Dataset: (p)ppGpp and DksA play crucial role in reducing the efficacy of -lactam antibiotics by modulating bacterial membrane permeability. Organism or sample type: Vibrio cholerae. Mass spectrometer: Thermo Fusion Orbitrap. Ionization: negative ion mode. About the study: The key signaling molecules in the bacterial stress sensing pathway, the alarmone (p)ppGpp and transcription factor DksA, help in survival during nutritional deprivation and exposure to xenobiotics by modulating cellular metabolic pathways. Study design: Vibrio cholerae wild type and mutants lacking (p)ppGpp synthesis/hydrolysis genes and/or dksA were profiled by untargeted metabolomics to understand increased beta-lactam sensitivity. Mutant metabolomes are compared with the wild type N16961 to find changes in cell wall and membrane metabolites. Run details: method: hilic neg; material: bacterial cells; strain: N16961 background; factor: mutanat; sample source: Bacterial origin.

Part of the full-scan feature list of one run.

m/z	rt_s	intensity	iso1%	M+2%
344.183	333	4.7e4	17	-
958.519	333	4.3e4	102	-
509.663	333	4.2e4	46	-
232.976	333	2.5e4	-	-
187.010	333	1.4e4	-	-
143.978	333	1.2e4	-	-
394.906	333	8.3e3	-	-
255.997	333	7.5e3	-	-
343.020	333	7.3e3	-	-
213.125	333	6.8e3	-	-
222.827	333	4.8e3	-	-
218.960	333	4.7e3	-	-
93.034	333	4.6e3	-	-
104.954	333	4.4e3	-	-
227.937	335	3.0e4	-	-
256.903	335	2.9e4	-	-
924.487	335	2.5e4	108	-
330.836	335	1.7e4	-	-
182.970	335	1.6e4	-	-
253.999	335	1.4e4	-	-
332.833	335	1.2e4	-	-
278.044	335	9.3e3	-	-
406.765	335	8.3e3	-	-
202.026	335	8.2e3	-	-
239.077	335	7.6e3	-	-
312.172	335	5.2e3	-	-
95.025	335	4.9e3	-	-
280.947	335	4.7e3	-	-
201.113	335	4.5e3	-	-
203.104	337	3.3e4	-	-
159.030	337	6.7e3	-	-
304.856	337	6.3e3	-	-
145.050	339	3.2e4	-	-
244.083	339	2.8e4	-	-
236.971	339	1.5e4	-	-
392.909	339	1.1e4	-	-
212.033	339	1.0e4	-	-
247.047	339	8.9e3	-	-
494.639	339	8.7e3	-	-
338.929	339	7.7e3	-	-
